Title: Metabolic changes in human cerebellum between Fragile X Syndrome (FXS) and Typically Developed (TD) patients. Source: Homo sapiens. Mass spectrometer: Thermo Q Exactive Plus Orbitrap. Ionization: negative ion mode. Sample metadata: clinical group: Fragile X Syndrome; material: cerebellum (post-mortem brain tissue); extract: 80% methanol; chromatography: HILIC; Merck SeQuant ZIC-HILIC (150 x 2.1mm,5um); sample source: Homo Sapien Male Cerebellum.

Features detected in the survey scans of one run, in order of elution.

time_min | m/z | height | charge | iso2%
0.60 | 173.046 | 3.6e4 | - | -
0.60 | 144.056 | 2.4e4 | - | -
0.63 | 148.051 | 1.1e5 | - | -
0.63 | 163.062 | 9.4e4 | - | -
0.63 | 105.045 | 8.2e4 | - | -
0.63 | 186.078 | 7.2e4 | - | -
0.63 | 124.050 | 7.0e4 | - | -
0.63 | 111.055 | 6.9e4 | - | -
0.63 | 138.066 | 6.6e4 | - | -
0.63 | 133.051 | 6.2e4 | - | -
0.63 | 125.035 | 6.1e4 | - | -
0.63 | 114.018 | 6.1e4 | - | -
0.63 | 107.024 | 5.4e4 | - | -
0.63 | 162.066 | 4.5e4 | - | -
0.63 | 198.078 | 4.4e4 | - | -
0.63 | 185.117 | 4.2e4 | - | -
0.63 | 134.071 | 3.7e4 | - | -
0.63 | 149.046 | 3.5e4 | - | -
0.63 | 108.019 | 3.3e4 | - | -
0.63 | 127.050 | 2.9e4 | - | -
0.63 | 150.030 | 2.8e4 | - | -
0.63 | 130.050 | 2.2e4 | - | -
0.65 | 121.028 | 2.1e5 | - | -
0.67 | 82.953 | 2.5e4 | - | -
0.70 | 80.964 | 2.2e5 | - | -
0.70 | 113.060 | 2.5e4 | - | -
0.72 | 91.029 | 2.1e5 | - | -
0.72 | 92.024 | 2.0e5 | - | -
0.72 | 131.035 | 1.8e5 | - | -
0.72 | 136.051 | 1.7e5 | - | -
0.72 | 120.056 | 1.6e5 | - | -
0.72 | 134.035 | 1.6e5 | - | -
0.72 | 150.066 | 1.3e5 | - | -
0.72 | 105.045 | 1.2e5 | - | -
0.72 | 159.067 | 1.2e5 | - | -
0.72 | 163.062 | 1.2e5 | - | -
0.72 | 186.078 | 1.1e5 | - | -
0.72 | 133.051 | 9.4e4 | - | -
0.72 | 147.067 | 8.9e4 | - | -
0.72 | 95.024 | 8.7e4 | - | -
0.72 | 108.019 | 7.5e4 | - | -
0.72 | 173.082 | 7.4e4 | - | -
0.72 | 111.019 | 6.6e4 | - | -
0.72 | 173.046 | 6.2e4 | - | -
0.72 | 166.061 | 4.6e4 | - | -
0.72 | 113.034 | 3.5e4 | - | -
0.72 | 135.055 | 3.2e4 | - | -
0.72 | 214.072 | 2.8e4 | - | -
0.72 | 115.050 | 2.7e4 | - | -
0.72 | 230.104 | 2.5e4 | - | -
0.72 | 241.084 | 2.3e4 | - | -
0.75 | 97.028 | 2.8e4 | - | -
0.75 | 137.939 | 2.5e4 | - | -
0.75 | 151.050 | 2.4e4 | - | -
0.77 | 157.051 | 1.1e5 | - | -
0.77 | 225.089 | 4.5e4 | - | -
0.77 | 228.089 | 3.0e4 | - | -
0.77 | 255.100 | 2.4e4 | - | -
0.82 | 120.065 | 9.0e4 | - | -
0.84 | 135.894 | 2.7e4 | - | -
0.87 | 133.065 | 2.3e4 | - | -
0.94 | 96.968 | 2.7e4 | - | -
0.97 | 213.149 | 2.6e4 | - | -
0.99 | 100.984 | 1.2e5 | - | -
1.02 | 84.008 | 1.9e5 | - | -
1.02 | 186.114 | 2.4e4 | - | -
1.04 | 91.029 | 2.0e5 | - | -
1.04 | 133.991 | 1.8e5 | - | -
1.04 | 82.028 | 1.5e5 | - | -
1.04 | 92.024 | 1.5e5 | - | -
1.04 | 136.051 | 1.3e5 | - | -
1.04 | 120.056 | 1.3e5 | - | -
1.04 | 131.035 | 1.2e5 | - | -
1.04 | 150.066 | 1.2e5 | - | -
1.04 | 134.035 | 1.2e5 | - | -
1.04 | 148.051 | 1.1e5 | - | -
1.04 | 163.062 | 1.1e5 | - | -
1.04 | 138.066 | 1.0e5 | - | -
1.04 | 130.040 | 1.0e5 | - | -
1.04 | 105.045 | 9.6e4 | - | -
1.04 | 122.035 | 9.5e4 | - | -
1.04 | 107.024 | 9.2e4 | - | -
1.04 | 159.067 | 8.8e4 | - | -
1.04 | 186.078 | 8.6e4 | - | -
1.04 | 133.051 | 8.5e4 | - | -
1.04 | 118.040 | 7.7e4 | - | -
1.04 | 121.051 | 7.3e4 | - | -
1.04 | 175.062 | 7.1e4 | - | -
1.04 | 162.066 | 6.9e4 | - | -
1.04 | 147.067 | 6.8e4 | - | -
1.04 | 110.035 | 6.0e4 | - | -
1.04 | 134.071 | 5.6e4 | - | -
1.04 | 177.077 | 5.6e4 | - | -
1.04 | 125.034 | 5.6e4 | - | -
1.04 | 97.039 | 5.4e4 | - | -
1.04 | 111.019 | 5.2e4 | - | -
1.04 | 149.046 | 4.7e4 | - | -
1.04 | 189.077 | 4.6e4 | - | -
1.04 | 146.035 | 4.5e4 | - | -
1.04 | 172.062 | 4.4e4 | - | -
1.04 | 144.056 | 3.9e4 | - | -
1.04 | 150.030 | 3.8e4 | - | -
1.04 | 161.082 | 3.8e4 | - | -
1.04 | 213.089 | 3.8e4 | - | -
1.04 | 164.046 | 3.5e4 | - | -
1.04 | 116.024 | 3.5e4 | - | -
1.04 | 225.089 | 3.4e4 | - | -
1.04 | 152.046 | 3.4e4 | - | -
1.04 | 138.030 | 3.0e4 | - | -
1.04 | 201.077 | 2.9e4 | - | -
1.04 | 216.089 | 2.9e4 | - | -
1.04 | 135.055 | 2.8e4 | - | -
1.04 | 119.024 | 2.7e4 | - | -
1.04 | 174.078 | 2.6e4 | - | -
1.04 | 228.089 | 2.5e4 | - | -
1.04 | 165.077 | 2.3e4 | - | -
1.04 | 127.050 | 2.3e4 | - | -
1.06 | 124.050 | 7.5e4 | - | -
1.06 | 108.019 | 4.5e4 | - | -
1.06 | 116.034 | 2.3e4 | - | -
1.09 | 143.107 | 2.2e5 | - | -
1.09 | 198.078 | 5.3e4 | - | -
1.09 | 96.055 | 3.1e4 | - | -
1.09 | 94.029 | 2.4e4 | - | -
1.11 | 184.062 | 3.2e4 | - | -
1.14 | 147.027 | 2.4e4 | - | -
1.19 | 133.991 | 1.9e5 | - | -
1.24 | 118.040 | 2.1e5 | - | -
1.24 | 150.066 | 1.9e5 | - | -
1.24 | 133.051 | 1.9e5 | - | -
1.24 | 121.028 | 1.8e5 | - | -
1.24 | 159.067 | 1.8e5 | - | -
1.24 | 122.035 | 1.6e5 | - | -
1.24 | 175.062 | 1.5e5 | - | -
1.24 | 162.066 | 1.3e5 | - | -
1.24 | 187.062 | 9.5e4 | - | -
1.24 | 173.046 | 8.4e4 | - | -
1.24 | 110.035 | 8.3e4 | - | -
1.24 | 225.089 | 7.5e4 | - | -
1.24 | 146.071 | 7.3e4 | - | -
1.24 | 161.046 | 6.8e4 | - | -
1.24 | 108.019 | 6.5e4 | - | -
1.24 | 228.089 | 6.3e4 | - | -
1.24 | 125.035 | 6.3e4 | - | -
1.24 | 237.090 | 4.9e4 | - | -
1.24 | 239.105 | 4.6e4 | - | -
1.24 | 151.050 | 4.2e4 | - | -
1.24 | 230.104 | 3.9e4 | - | -
1.24 | 223.073 | 3.7e4 | - | -
1.24 | 155.035 | 3.6e4 | - | -
1.24 | 227.105 | 3.5e4 | - | -
1.24 | 243.100 | 3.3e4 | - | -
1.24 | 255.100 | 3.2e4 | - | -
1.24 | 232.084 | 3.0e4 | - | -
1.24 | 226.073 | 2.8e4 | - | -
1.24 | 252.101 | 2.8e4 | - | -
1.24 | 257.116 | 2.8e4 | - | -
1.24 | 224.093 | 2.7e4 | - | -
1.24 | 97.028 | 2.7e4 | - | -
1.24 | 229.084 | 2.6e4 | - | -
1.24 | 241.084 | 2.5e4 | - | -
1.24 | 264.100 | 2.5e4 | - | -
1.24 | 269.116 | 2.3e4 | - | -
1.26 | 143.107 | 2.1e5 | - | -
1.26 | 207.139 | 2.6e4 | - | -
1.28 | 91.021 | 1.9e5 | - | -
1.28 | 90.922 | 1.0e5 | - | -
1.28 | 130.050 | 2.4e4 | - | -
1.33 | 195.905 | 2.7e4 | - | -
1.36 | 87.044 | 1.2e5 | - | -
1.36 | 138.030 | 2.7e4 | - | -
1.36 | 204.913 | 2.6e4 | - | -
1.38 | 82.028 | 1.1e5 | - | -
1.41 | 121.028 | 1.9e5 | - | -
1.41 | 131.035 | 1.0e5 | - | -
1.41 | 118.926 | 8.8e4 | - | -
1.41 | 138.066 | 8.8e4 | - | -
1.41 | 111.055 | 8.1e4 | - | -
1.41 | 162.913 | 6.3e4 | - | -
1.41 | 95.024 | 6.3e4 | - | -
1.41 | 97.028 | 2.9e4 | - | -
1.41 | 214.072 | 2.7e4 | - | -
1.45 | 131.035 | 1.3e5 | - | -
1.45 | 184.062 | 4.0e4 | - | -
1.45 | 185.117 | 3.8e4 | - | -
1.45 | 228.089 | 3.6e4 | - | -
1.45 | 112.039 | 3.2e4 | - | -
1.45 | 185.046 | 2.6e4 | - | -
1.48 | 131.070 | 2.6e4 | - | -
1.48 | 91.930 | 2.2e4 | - | -
1.53 | 110.975 | 2.8e4 | - | -
1.55 | 213.089 | 3.7e4 | - | -
1.55 | 113.060 | 2.4e4 | - | -
1.60 | 133.065 | 2.5e4 | - | -
1.60 | 122.966 | 2.3e4 | - | -
1.63 | 107.925 | 2.3e4 | - | -
1.65 | 152.071 | 2.6e4 | - | -
1.65 | 134.922 | 2.4e4 | - | -
1.67 | 121.028 | 1.7e5 | - | -
1.67 | 102.055 | 3.3e4 | - | -
